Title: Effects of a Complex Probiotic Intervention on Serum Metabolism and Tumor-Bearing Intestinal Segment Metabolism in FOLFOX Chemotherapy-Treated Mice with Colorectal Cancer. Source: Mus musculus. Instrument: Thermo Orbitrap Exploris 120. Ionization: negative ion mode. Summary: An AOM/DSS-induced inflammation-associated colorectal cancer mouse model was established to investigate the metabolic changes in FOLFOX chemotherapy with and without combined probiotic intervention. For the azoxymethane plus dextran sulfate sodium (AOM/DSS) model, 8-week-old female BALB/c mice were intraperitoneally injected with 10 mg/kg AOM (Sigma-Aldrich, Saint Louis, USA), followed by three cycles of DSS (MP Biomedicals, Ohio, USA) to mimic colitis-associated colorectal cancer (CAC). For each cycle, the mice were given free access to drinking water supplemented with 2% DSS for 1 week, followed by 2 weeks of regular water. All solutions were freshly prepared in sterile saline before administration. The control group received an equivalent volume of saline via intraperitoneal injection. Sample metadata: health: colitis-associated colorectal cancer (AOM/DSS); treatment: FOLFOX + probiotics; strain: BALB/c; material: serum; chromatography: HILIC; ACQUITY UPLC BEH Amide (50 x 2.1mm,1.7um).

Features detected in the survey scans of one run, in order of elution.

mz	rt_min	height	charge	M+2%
917.565	0.67	2.8e5	-	-
836.563	0.67	2.5e5	-	-
503.263	0.67	2.3e5	-	-
282.062	0.67	2.3e5	-	-
1040.820	0.67	2.2e5	-	-
459.295	0.68	1.7e6	1	-
433.279	0.68	1.7e6	1	-
934.598	0.68	1.7e6	1	-
119.976	0.68	1.5e6	-	-
457.279	0.68	1.4e6	1	-
163.039	0.68	1.3e6	-	-
157.086	0.68	1.2e6	-	-
355.087	0.68	9.8e5	-	-
936.609	0.68	9.4e5	1	-
461.310	0.68	8.1e5	1	-
942.579	0.68	7.1e5	-	-
333.206	0.68	5.6e5	-	-
125.060	0.68	5.4e5	-	-
401.082	0.68	5.3e5	-	-
251.095	0.68	5.3e5	-	-
496.245	0.68	4.6e5	-	-
834.581	0.68	4.2e5	-	-
214.057	0.68	4.1e5	-	-
557.249	0.68	4.1e5	-	-
268.154	0.68	4.1e5	-	-
832.564	0.68	3.9e5	1	-
962.633	0.68	3.7e5	-	-
83.013	0.68	3.3e5	-	-
990.582	0.68	3.2e5	-	-
455.263	0.68	3.0e5	-	-
250.111	0.68	2.6e5	-	-
1009.626	0.68	2.5e5	-	-
98.024	0.68	2.1e5	-	-
910.599	0.68	2.1e5	-	-
116.928	0.70	1.7e6	-	-
898.577	0.70	1.6e6	-	-
483.306	0.70	1.3e6	-	-
914.549	0.70	1.1e6	1	-
1012.656	0.70	1.1e6	1	35
299.076	0.70	9.6e5	-	-
509.321	0.70	8.6e5	-	-
455.140	0.70	8.5e5	-	-
337.149	0.70	8.1e5	-	-
184.061	0.70	7.9e5	-	-
349.103	0.70	7.8e5	-	-
507.306	0.70	7.6e5	-	-
888.592	0.70	6.8e5	1	-
531.271	0.70	6.7e5	-	-
387.176	0.70	6.5e5	-	-
255.079	0.70	5.8e5	2	-
369.299	0.70	5.4e5	-	-
511.337	0.70	5.3e5	-	-
930.566	0.70	5.0e5	1	-
76.970	0.70	3.9e5	-	-
405.113	0.70	3.7e5	-	-
1032.626	0.70	3.6e5	-	-
255.061	0.70	3.3e5	-	-
804.610	0.70	2.8e5	-	-
958.596	0.70	2.7e5	-	-
874.575	0.70	2.7e5	1	-
880.605	0.70	2.7e5	-	-
117.928	0.70	2.3e5	-	-
1008.624	0.70	2.3e5	-	-
339.198	0.70	2.2e5	-	-
431.263	0.70	2.2e5	-	-
257.175	0.71	1.4e6	1	-
916.564	0.71	5.7e5	-	-
857.514	0.71	5.1e5	1	-
926.607	0.71	4.2e5	-	-
309.069	0.71	4.1e5	-	-
228.027	0.71	3.3e5	-	-
453.186	0.71	2.2e5	-	-
88.004	0.71	1.9e5	-	-
856.565	0.71	1.8e5	-	-
137.010	0.71	1.7e5	-	-
187.133	0.72	1.1e6	-	-
191.072	0.72	7.8e5	-	-
297.065	0.72	6.6e5	-	-
151.060	0.72	6.4e5	-	-
270.170	0.72	5.5e5	-	-
409.306	0.72	3.0e5	-	-
259.190	0.72	2.9e5	-	-
367.284	0.72	2.5e5	-	-
196.993	0.72	2.1e5	-	-
924.632	0.72	2.0e5	-	-
172.990	0.72	1.9e5	-	-
335.151	0.72	1.8e5	-	-
806.568	0.72	1.5e5	-	-
225.112	0.73	1.8e6	1	-
190.035	0.73	1.3e6	-	-
172.957	0.73	9.8e5	-	-
155.001	0.73	7.7e5	-	-
102.019	0.73	7.6e5	-	-
447.204	0.73	6.9e5	-	-
232.924	0.73	5.7e5	-	-
511.303	0.73	5.1e5	-	-
255.159	0.73	4.6e5	-	-
498.288	0.73	3.7e5	-	-
311.167	0.73	2.9e5	-	-
91.040	0.73	2.9e5	-	-
